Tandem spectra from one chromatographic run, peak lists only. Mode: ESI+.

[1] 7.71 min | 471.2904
BEGIN PEAKS
72.083; 75
97.033; 10
112.052; 100
136.059; 79
162.059; 10
178.063; 10
232.085; 10
306.050; 15
325.209; 10
330.062; 15
348.051; 10
372.211; 15
372.235; 10
386.005; 10
END PEAKS

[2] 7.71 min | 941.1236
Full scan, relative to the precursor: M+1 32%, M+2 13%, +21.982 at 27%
BEGIN PEAKS
112.049; 3
306.053; 5
444.076; 3
555.140; 9
612.066; 17
612.115; 9
636.108; 3
788.059; 5
806.078; 10
830.048; 3
830.080; 9
923.079; 7
923.139; 9
941.128; 100
END PEAKS

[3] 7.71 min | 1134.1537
BEGIN PEAKS
226.119; 24
272.163; 100
272.184; 24
371.149; 24
371.162; 24
470.219; 61
488.213; 24
488.257; 37
497.262; 37
497.278; 24
497.300; 24
498.256; 24
568.305; 37
1134.153; 61
END PEAKS

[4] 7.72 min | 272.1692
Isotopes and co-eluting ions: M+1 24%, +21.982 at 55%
BEGIN PEAKS
60.055; 9
70.068; 100
83.057; 9
84.079; 9
110.060; 9
111.074; 18
116.074; 18
125.071; 9
140.080; 35
158.094; 27
165.989; 18
168.003; 18
175.113; 27
175.128; 27
END PEAKS

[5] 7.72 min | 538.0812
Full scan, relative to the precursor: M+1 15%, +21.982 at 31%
BEGIN PEAKS
97.023; 13
112.052; 100
197.014; 13
215.038; 13
283.052; 13
289.034; 13
306.050; 13
324.054; 25
409.016; 13
419.156; 13
463.094; 13
492.161; 13
END PEAKS

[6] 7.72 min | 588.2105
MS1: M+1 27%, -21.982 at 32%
BEGIN PEAKS
204.087; 2
457.150; 4
468.158; 4
469.128; 6
469.147; 4
469.171; 4
487.143; 7
487.164; 4
526.183; 4
526.196; 4
526.212; 4
570.199; 4
570.233; 4
588.211; 100
END PEAKS

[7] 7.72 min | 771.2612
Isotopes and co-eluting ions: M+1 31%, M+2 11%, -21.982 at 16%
BEGIN PEAKS
184.069; 100
348.048; 100
560.054; 100
753.225; 100
768.828; 100
END PEAKS

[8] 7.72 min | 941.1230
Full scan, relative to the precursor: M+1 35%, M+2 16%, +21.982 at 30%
BEGIN PEAKS
112.049; 6
288.060; 2
306.040; 2
555.137; 4
594.063; 4
612.028; 4
612.073; 9
806.070; 7
806.106; 6
830.031; 4
830.060; 5
830.108; 4
923.148; 4
941.124; 100
END PEAKS

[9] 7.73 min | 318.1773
BEGIN PEAKS
46.062; 25
60.057; 25
70.066; 75
81.028; 25
84.079; 100
84.084; 25
97.026; 25
112.084; 50
130.085; 100
130.091; 50
146.985; 75
172.104; 50
189.142; 50
190.094; 50
END PEAKS

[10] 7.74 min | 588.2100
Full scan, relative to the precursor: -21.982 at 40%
BEGIN PEAKS
70.066; 10
340.106; 2
468.167; 5
469.168; 2
478.783; 2
487.137; 2
487.177; 7
497.193; 5
526.228; 5
526.238; 2
544.166; 2
570.179; 2
570.206; 2
588.218; 100
END PEAKS

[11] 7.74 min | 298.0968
BEGIN PEAKS
56.051; 17
63.006; 17
84.046; 34
92.013; 34
102.057; 34
112.044; 34
122.030; 68
130.046; 68
131.043; 99
136.064; 34
177.035; 100
178.101; 34
193.103; 34
239.103; 34
END PEAKS

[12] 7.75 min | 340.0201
BEGIN PEAKS
86.097; 50
123.056; 100
136.059; 100
138.053; 50
262.943; 50
END PEAKS

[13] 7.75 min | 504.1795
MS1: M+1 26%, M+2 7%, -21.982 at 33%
BEGIN PEAKS
70.065; 33
126.048; 33
152.054; 33
213.138; 33
243.094; 33
289.088; 100
289.105; 67
290.148; 33
358.111; 67
371.105; 33
389.142; 67
389.178; 67
487.114; 33
487.164; 67
END PEAKS

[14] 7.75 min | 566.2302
BEGIN PEAKS
126.044; 50
199.071; 50
204.084; 100
204.092; 50
226.081; 50
231.090; 50
244.079; 50
244.096; 50
328.101; 50
345.134; 100
346.108; 50
363.135; 100
547.988; 50
566.229; 50
END PEAKS

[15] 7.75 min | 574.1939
BEGIN PEAKS
70.061; 100
428.043; 50
455.148; 100
473.129; 50
473.145; 50
473.157; 100
522.942; 50
556.179; 50
556.212; 50
557.134; 50
END PEAKS

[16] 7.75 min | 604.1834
BEGIN PEAKS
70.062; 11
395.209; 11
484.141; 11
547.235; 11
587.144; 11
604.192; 100
END PEAKS

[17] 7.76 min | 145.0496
BEGIN PEAKS
62.927; 100
72.082; 100
END PEAKS

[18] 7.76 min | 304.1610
BEGIN PEAKS
60.057; 26
70.062; 100
84.046; 16
112.087; 26
115.081; 16
116.069; 16
130.096; 16
154.069; 16
158.092; 16
175.116; 47
244.147; 16
245.107; 16
270.105; 16
287.144; 48
END PEAKS

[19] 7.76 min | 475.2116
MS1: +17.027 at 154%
BEGIN PEAKS
70.063; 25
84.079; 25
102.053; 25
129.099; 25
144.066; 25
172.052; 25
175.111; 25
226.117; 50
252.091; 25
287.123; 50
287.139; 25
304.162; 75
475.213; 100
END PEAKS

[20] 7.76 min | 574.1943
BEGIN PEAKS
70.063; 22
428.022; 15
455.145; 7
473.120; 7
473.160; 7
512.162; 7
512.178; 7
522.919; 7
556.335; 7
557.194; 7
574.195; 100
END PEAKS

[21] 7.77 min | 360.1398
BEGIN PEAKS
70.067; 100
84.039; 19
84.074; 19
85.087; 19
97.026; 19
116.069; 19
129.102; 19
185.097; 58
213.091; 38
231.110; 38
237.085; 38
245.103; 58
245.125; 58
245.156; 38
END PEAKS

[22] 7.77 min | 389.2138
BEGIN PEAKS
70.068; 100
84.077; 50
115.087; 50
173.070; 50
173.084; 50
184.063; 50
187.105; 50
225.121; 50
274.174; 50
327.150; 50
END PEAKS

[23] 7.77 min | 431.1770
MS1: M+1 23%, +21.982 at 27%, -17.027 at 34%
BEGIN PEAKS
70.066; 50
98.986; 25
137.069; 50
148.060; 50
155.079; 100
157.073; 25
173.086; 50
187.070; 25
209.079; 25
241.074; 25
256.118; 25
267.128; 50
284.116; 50
351.086; 25
END PEAKS

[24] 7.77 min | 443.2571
BEGIN PEAKS
70.061; 25
129.096; 25
129.107; 25
185.086; 25
314.201; 25
315.174; 100
425.248; 25
END PEAKS

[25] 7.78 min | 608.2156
BEGIN PEAKS
70.065; 8
138.046; 8
138.058; 8
144.061; 8
168.063; 8
186.074; 16
204.082; 25
222.910; 16
243.105; 8
283.007; 8
381.093; 8
459.261; 8
487.273; 16
608.210; 100
END PEAKS

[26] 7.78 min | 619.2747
BEGIN PEAKS
70.062; 8
86.097; 8
157.131; 8
175.115; 8
201.086; 8
240.130; 8
316.102; 8
346.020; 15
391.171; 8
421.186; 8
538.275; 8
601.295; 8
619.266; 100
END PEAKS

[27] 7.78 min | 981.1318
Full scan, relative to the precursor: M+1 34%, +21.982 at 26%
BEGIN PEAKS
152.050; 4
152.056; 4
444.073; 4
444.103; 4
636.066; 4
652.049; 4
652.071; 4
652.096; 6
830.043; 9
830.072; 14
846.026; 4
846.038; 4
846.083; 9
981.122; 100
END PEAKS

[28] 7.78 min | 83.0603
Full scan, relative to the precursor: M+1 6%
BEGIN PEAKS
42.033; 100
END PEAKS

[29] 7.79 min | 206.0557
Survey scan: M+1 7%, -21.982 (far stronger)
BEGIN PEAKS
58.062; 50
66.033; 50
71.070; 100
82.993; 50
84.082; 50
85.083; 100
86.089; 50
86.097; 50
98.060; 50
END PEAKS

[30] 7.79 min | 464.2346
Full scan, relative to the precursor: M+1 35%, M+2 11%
BEGIN PEAKS
84.075; 5
126.047; 21
126.063; 34
129.109; 26
147.106; 11
168.061; 11
191.124; 11
204.090; 16
209.091; 11
226.110; 16
244.118; 16
244.131; 16
261.160; 100
447.232; 11
END PEAKS

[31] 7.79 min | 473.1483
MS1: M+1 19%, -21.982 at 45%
BEGIN PEAKS
123.052; 11
123.061; 4
220.072; 5
226.064; 6
243.094; 7
253.044; 5
312.115; 5
340.106; 6
353.102; 10
358.124; 10
455.124; 5
455.145; 4
456.113; 4
473.145; 100
END PEAKS

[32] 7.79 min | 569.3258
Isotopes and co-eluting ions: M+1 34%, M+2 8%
BEGIN PEAKS
70.065; 11
169.131; 4
197.119; 4
197.130; 4
246.186; 4
324.147; 4
325.219; 4
343.241; 39
423.201; 4
423.216; 4
454.276; 4
533.301; 6
555.779; 9
569.320; 100
END PEAKS

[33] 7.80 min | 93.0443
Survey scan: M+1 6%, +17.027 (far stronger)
BEGIN PEAKS
66.031; 100
93.046; 100
END PEAKS

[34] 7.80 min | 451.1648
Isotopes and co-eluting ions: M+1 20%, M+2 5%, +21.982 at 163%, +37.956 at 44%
BEGIN PEAKS
84.046; 25
87.053; 30
126.052; 100
134.046; 13
186.086; 13
189.053; 17
200.929; 21
204.079; 35
204.091; 44
213.048; 13
213.060; 29
214.044; 33
231.059; 43
248.091; 48
END PEAKS

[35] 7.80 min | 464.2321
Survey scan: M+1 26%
BEGIN PEAKS
84.039; 6
84.075; 6
126.057; 72
129.096; 23
147.064; 6
147.113; 12
204.087; 17
209.092; 17
226.115; 32
243.136; 17
244.138; 17
261.149; 100
334.144; 12
464.226; 38
END PEAKS

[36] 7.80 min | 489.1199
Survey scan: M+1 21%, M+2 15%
BEGIN PEAKS
212.038; 100
259.078; 50
264.043; 50
269.019; 50
369.078; 50
472.092; 50
473.115; 50
473.133; 100
473.155; 50
473.176; 50
END PEAKS

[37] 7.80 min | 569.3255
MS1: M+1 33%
BEGIN PEAKS
70.061; 12
147.108; 8
169.136; 8
197.135; 8
199.107; 8
215.133; 8
227.099; 16
324.163; 12
325.229; 12
343.226; 100
423.211; 12
533.283; 16
551.310; 12
556.290; 16
END PEAKS

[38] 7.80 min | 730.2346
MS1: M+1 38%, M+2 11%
BEGIN PEAKS
180.089; 2
428.020; 1
429.003; 1
429.044; 1
546.194; 1
569.277; 1
569.328; 2
569.341; 1
712.244; 1
727.930; 1
728.002; 1
730.237; 100
END PEAKS

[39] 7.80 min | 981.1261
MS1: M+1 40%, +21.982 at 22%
BEGIN PEAKS
136.059; 4
152.054; 4
346.062; 8
636.105; 29
652.064; 12
716.059; 8
730.218; 12
730.283; 12
812.094; 8
830.024; 20
830.089; 100
830.137; 35
846.084; 8
963.125; 12
END PEAKS

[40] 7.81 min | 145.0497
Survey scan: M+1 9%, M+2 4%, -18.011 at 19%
BEGIN PEAKS
118.070; 100
END PEAKS

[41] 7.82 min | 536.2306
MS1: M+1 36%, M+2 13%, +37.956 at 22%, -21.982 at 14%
BEGIN PEAKS
156.139; 7
156.149; 7
170.093; 7
187.064; 7
204.076; 7
204.092; 28
212.040; 7
281.052; 21
326.225; 14
415.022; 7
465.152; 14
465.173; 14
536.225; 100
END PEAKS

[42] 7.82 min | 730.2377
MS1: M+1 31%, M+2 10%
BEGIN PEAKS
180.094; 1
180.101; 1
366.143; 1
546.216; 1
712.201; 1
727.898; 1
727.925; 1
727.989; 2
730.235; 100
END PEAKS

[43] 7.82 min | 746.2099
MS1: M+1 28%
BEGIN PEAKS
70.064; 3
218.115; 3
730.209; 8
730.232; 6
730.254; 3
730.292; 3
743.893; 3
746.214; 100
END PEAKS

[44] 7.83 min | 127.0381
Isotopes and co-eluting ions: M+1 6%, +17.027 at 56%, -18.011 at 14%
BEGIN PEAKS
84.086; 100
END PEAKS

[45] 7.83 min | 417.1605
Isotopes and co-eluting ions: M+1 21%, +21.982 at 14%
BEGIN PEAKS
70.063; 100
116.069; 33
127.090; 67
141.066; 33
155.079; 100
155.086; 33
156.085; 33
159.087; 67
173.081; 33
187.057; 33
230.075; 33
263.058; 33
284.124; 33
302.122; 33
END PEAKS

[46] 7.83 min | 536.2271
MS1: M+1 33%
BEGIN PEAKS
126.041; 33
126.053; 33
130.046; 33
138.055; 33
156.148; 67
186.085; 33
187.074; 67
204.095; 100
206.042; 33
212.066; 67
276.146; 33
281.046; 100
461.194; 67
465.156; 67
END PEAKS

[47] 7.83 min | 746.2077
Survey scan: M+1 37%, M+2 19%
BEGIN PEAKS
743.883; 6
743.986; 3
746.203; 100
END PEAKS

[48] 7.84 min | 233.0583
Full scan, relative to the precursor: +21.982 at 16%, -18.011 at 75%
BEGIN PEAKS
56.052; 9
68.051; 21
80.044; 9
84.046; 9
84.078; 13
85.011; 17
86.006; 13
102.056; 9
112.023; 100
114.040; 13
125.066; 29
140.010; 9
153.062; 9
169.061; 13
END PEAKS

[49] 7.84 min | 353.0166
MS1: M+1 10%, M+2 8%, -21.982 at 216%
BEGIN PEAKS
84.041; 25
112.019; 25
116.018; 25
147.051; 25
169.052; 25
169.067; 25
176.990; 25
191.031; 25
233.045; 25
255.033; 100
END PEAKS

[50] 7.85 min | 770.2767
BEGIN PEAKS
670.216; 100
END PEAKS

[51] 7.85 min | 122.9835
BEGIN PEAKS
42.033; 33
78.030; 33
80.052; 100
END PEAKS

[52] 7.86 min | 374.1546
BEGIN PEAKS
70.063; 100
84.043; 32
102.047; 16
112.119; 16
130.052; 16
136.061; 16
162.068; 16
181.106; 48
181.112; 16
199.099; 16
206.055; 32
209.087; 32
209.112; 16
259.086; 32
END PEAKS

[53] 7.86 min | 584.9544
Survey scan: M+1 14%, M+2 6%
BEGIN PEAKS
176.996; 100
256.969; 6
274.982; 10
292.982; 57
370.986; 8
END PEAKS

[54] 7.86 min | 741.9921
BEGIN PEAKS
200.939; 7
250.076; 7
296.954; 14
314.959; 20
314.972; 7
450.027; 100
450.173; 7
588.910; 14
606.897; 7
645.264; 7
741.995; 14
END PEAKS

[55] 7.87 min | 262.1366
BEGIN PEAKS
60.076; 6
71.073; 6
72.083; 4
84.042; 4
84.051; 4
84.079; 65
86.096; 68
97.030; 11
98.986; 4
158.943; 11
158.956; 6
184.966; 100
202.974; 6
244.039; 6
END PEAKS

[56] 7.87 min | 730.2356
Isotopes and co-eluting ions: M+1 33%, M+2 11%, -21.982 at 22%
BEGIN PEAKS
204.085; 1
727.971; 1
727.998; 1
730.237; 100
END PEAKS

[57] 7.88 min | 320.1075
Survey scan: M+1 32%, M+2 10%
BEGIN PEAKS
84.042; 100
88.033; 67
88.042; 33
102.049; 33
110.023; 67
113.109; 33
127.043; 33
130.043; 33
130.057; 67
134.044; 67
134.052; 33
136.031; 33
137.071; 33
156.034; 67
END PEAKS

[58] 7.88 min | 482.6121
BEGIN PEAKS
84.079; 33
122.067; 33
126.047; 100
133.063; 67
133.083; 33
177.037; 33
177.106; 33
204.074; 67
204.097; 33
314.934; 33
END PEAKS

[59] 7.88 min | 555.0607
BEGIN PEAKS
70.062; 11
134.041; 34
134.051; 11
134.060; 11
167.070; 11
177.000; 45
181.053; 11
213.079; 11
227.056; 11
227.075; 23
245.072; 100
263.083; 57
294.989; 11
329.156; 11
END PEAKS

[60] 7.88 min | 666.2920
BEGIN PEAKS
70.066; 50
126.057; 50
136.066; 100
227.096; 50
348.064; 50
381.085; 50
400.012; 50
428.049; 100
429.032; 100
429.070; 50
430.054; 100
649.071; 100
649.092; 100
649.117; 100
END PEAKS

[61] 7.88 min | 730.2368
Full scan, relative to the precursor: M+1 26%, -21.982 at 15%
BEGIN PEAKS
712.225; 1
727.934; 1
730.244; 100
END PEAKS

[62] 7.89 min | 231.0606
BEGIN PEAKS
70.067; 100
84.083; 100
97.035; 33
98.029; 33
98.980; 33
126.085; 33
END PEAKS

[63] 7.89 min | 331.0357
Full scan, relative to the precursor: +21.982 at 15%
BEGIN PEAKS
76.041; 18
84.044; 100
112.023; 72
114.033; 95
116.016; 22
125.071; 22
130.033; 89
140.015; 53
143.027; 18
151.045; 22
169.061; 76
187.049; 18
215.050; 31
233.049; 22
END PEAKS

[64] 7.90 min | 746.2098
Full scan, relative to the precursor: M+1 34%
BEGIN PEAKS
70.059; 100
470.230; 100
588.245; 100
633.336; 100
729.375; 100
END PEAKS

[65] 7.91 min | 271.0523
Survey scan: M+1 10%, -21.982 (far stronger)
BEGIN PEAKS
70.063; 36
88.041; 36
97.073; 18
110.075; 100
134.054; 18
152.066; 18
156.020; 18
168.056; 18
END PEAKS

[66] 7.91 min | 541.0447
BEGIN PEAKS
70.063; 12
97.024; 12
130.049; 12
134.044; 12
171.075; 12
203.066; 12
211.012; 18
231.061; 25
231.089; 12
249.068; 100
381.090; 25
381.107; 12
466.096; 12
466.120; 12
END PEAKS

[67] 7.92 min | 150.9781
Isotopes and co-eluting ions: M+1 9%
BEGIN PEAKS
80.976; 100
END PEAKS

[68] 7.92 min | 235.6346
BEGIN PEAKS
46.028; 9
65.040; 9
67.047; 9
70.063; 19
82.058; 9
84.083; 100
129.099; 19
END PEAKS

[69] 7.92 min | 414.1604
BEGIN PEAKS
70.063; 60
72.077; 20
84.043; 20
102.051; 20
110.072; 40
130.049; 20
147.074; 20
156.069; 100
183.145; 20
184.084; 40
186.068; 20
246.094; 60
264.100; 80
267.114; 40
END PEAKS

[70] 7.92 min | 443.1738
BEGIN PEAKS
70.068; 100
84.042; 33
97.028; 33
110.067; 33
116.067; 33
136.064; 33
170.058; 33
185.082; 33
191.070; 33
216.907; 67
247.105; 67
328.096; 67
328.112; 67
443.179; 67
END PEAKS

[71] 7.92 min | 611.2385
BEGIN PEAKS
70.065; 33
84.041; 33
159.053; 33
160.042; 67
184.067; 100
221.091; 33
226.115; 33
262.090; 100
262.124; 33
345.139; 33
355.067; 33
356.053; 67
356.080; 33
401.981; 67
END PEAKS

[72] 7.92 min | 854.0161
BEGIN PEAKS
276.144; 8
296.956; 8
426.971; 8
426.991; 8
428.014; 8
428.043; 16
448.972; 16
448.990; 8
449.970; 16
450.015; 100
528.930; 8
529.926; 8
529.958; 16
854.019; 32
END PEAKS

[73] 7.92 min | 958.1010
BEGIN PEAKS
97.021; 20
152.052; 60
484.102; 20
548.212; 20
613.061; 60
666.180; 20
693.009; 40
696.991; 20
788.994; 40
789.037; 40
789.065; 40
807.039; 40
807.079; 40
958.107; 100
END PEAKS

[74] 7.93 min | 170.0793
BEGIN PEAKS
44.053; 7
70.067; 12
72.083; 100
83.058; 10
96.070; 5
124.089; 12
END PEAKS

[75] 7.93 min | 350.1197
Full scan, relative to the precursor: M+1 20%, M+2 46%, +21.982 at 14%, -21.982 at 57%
BEGIN PEAKS
60.046; 67
70.023; 33
84.043; 33
88.038; 100
102.049; 33
106.045; 33
114.084; 33
115.048; 33
130.049; 67
134.041; 33
136.061; 100
137.054; 33
138.068; 67
161.053; 33
END PEAKS

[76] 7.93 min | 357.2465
BEGIN PEAKS
58.063; 33
72.076; 33
84.042; 33
130.051; 33
142.084; 67
142.091; 33
156.060; 33
177.030; 100
179.030; 33
224.156; 33
229.151; 67
END PEAKS

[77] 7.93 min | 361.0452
BEGIN PEAKS
70.063; 67
70.071; 67
71.070; 67
84.043; 33
84.079; 67
99.025; 33
126.039; 100
134.054; 67
142.031; 67
160.033; 67
181.061; 67
227.067; 67
245.059; 67
315.141; 67
END PEAKS

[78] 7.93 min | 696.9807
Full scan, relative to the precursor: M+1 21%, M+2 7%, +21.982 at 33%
BEGIN PEAKS
97.028; 100
176.989; 28
227.071; 6
274.956; 9
292.982; 23
292.994; 9
307.010; 6
307.027; 9
307.039; 6
354.951; 6
372.930; 6
372.946; 9
404.996; 48
483.042; 6
END PEAKS

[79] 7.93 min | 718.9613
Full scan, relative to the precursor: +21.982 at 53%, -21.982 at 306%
BEGIN PEAKS
296.964; 7
314.952; 70
315.004; 7
404.999; 7
426.997; 100
510.107; 7
620.992; 7
648.667; 7
648.996; 7
718.957; 7
END PEAKS

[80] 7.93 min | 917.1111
BEGIN PEAKS
112.050; 25
357.173; 25
426.977; 25
612.049; 50
612.077; 100
788.035; 25
806.058; 75
806.106; 50
869.920; 25
END PEAKS

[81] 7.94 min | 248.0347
BEGIN PEAKS
42.035; 6
57.060; 4
70.062; 4
72.082; 100
73.024; 4
136.066; 15
137.063; 23
148.059; 4
148.076; 4
149.061; 4
231.069; 4
END PEAKS

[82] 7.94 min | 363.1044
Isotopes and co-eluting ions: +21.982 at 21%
BEGIN PEAKS
69.030; 11
129.098; 11
134.075; 21
136.059; 11
151.097; 100
169.050; 11
193.103; 11
202.096; 21
202.108; 11
229.104; 11
230.094; 21
247.111; 11
283.139; 11
310.061; 11
END PEAKS

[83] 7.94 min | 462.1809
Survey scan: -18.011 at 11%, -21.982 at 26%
BEGIN PEAKS
72.080; 100
102.047; 50
133.063; 50
136.066; 50
147.072; 50
170.049; 50
187.074; 50
205.069; 50
212.091; 50
213.085; 50
214.079; 50
240.076; 50
240.093; 50
341.006; 100
END PEAKS

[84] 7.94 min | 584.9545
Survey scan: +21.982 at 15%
BEGIN PEAKS
97.028; 7
141.100; 7
176.991; 100
256.958; 7
274.954; 7
274.980; 7
292.977; 37
342.133; 7
370.968; 7
END PEAKS

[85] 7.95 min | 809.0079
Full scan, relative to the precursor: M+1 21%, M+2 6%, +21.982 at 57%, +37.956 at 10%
BEGIN PEAKS
97.030; 58
176.996; 13
209.057; 13
292.987; 19
293.011; 19
307.012; 13
307.042; 26
404.999; 100
484.974; 36
484.993; 26
501.024; 13
501.046; 13
711.010; 13
809.005; 32
END PEAKS

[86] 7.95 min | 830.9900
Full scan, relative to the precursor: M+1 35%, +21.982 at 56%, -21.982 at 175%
BEGIN PEAKS
426.992; 100
END PEAKS

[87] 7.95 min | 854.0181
BEGIN PEAKS
348.088; 7
426.971; 14
448.955; 14
448.973; 21
449.938; 7
450.000; 100
450.054; 34
522.978; 7
528.907; 7
528.949; 7
529.910; 7
529.936; 7
529.949; 7
854.020; 34
END PEAKS

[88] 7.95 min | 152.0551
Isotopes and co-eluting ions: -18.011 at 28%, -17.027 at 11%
BEGIN PEAKS
58.069; 100
59.076; 100
77.039; 50
END PEAKS

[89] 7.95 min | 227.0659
BEGIN PEAKS
43.016; 33
69.035; 33
70.062; 100
84.079; 100
86.097; 67
97.026; 33
102.093; 33
113.025; 33
124.999; 33
184.071; 67
END PEAKS

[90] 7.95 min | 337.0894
BEGIN PEAKS
59.058; 10
70.067; 19
97.022; 10
108.058; 73
112.083; 10
124.939; 10
125.082; 100
138.048; 10
167.094; 10
175.126; 10
182.086; 10
204.896; 10
337.094; 10
END PEAKS

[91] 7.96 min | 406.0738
BEGIN PEAKS
84.039; 5
97.027; 100
98.030; 74
98.986; 5
113.025; 5
114.028; 5
115.033; 5
120.077; 5
147.074; 5
148.066; 10
148.072; 5
176.117; 5
178.942; 5
194.063; 25
END PEAKS

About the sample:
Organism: Homo sapiens
Mass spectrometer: ABI Sciex 6600 TripleTOF
Study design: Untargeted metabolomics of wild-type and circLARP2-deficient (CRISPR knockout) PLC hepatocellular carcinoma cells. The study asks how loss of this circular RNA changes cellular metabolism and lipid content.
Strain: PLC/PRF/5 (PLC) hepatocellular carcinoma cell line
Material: Cultured cells
Genotype: circLARP2 knockout
Sample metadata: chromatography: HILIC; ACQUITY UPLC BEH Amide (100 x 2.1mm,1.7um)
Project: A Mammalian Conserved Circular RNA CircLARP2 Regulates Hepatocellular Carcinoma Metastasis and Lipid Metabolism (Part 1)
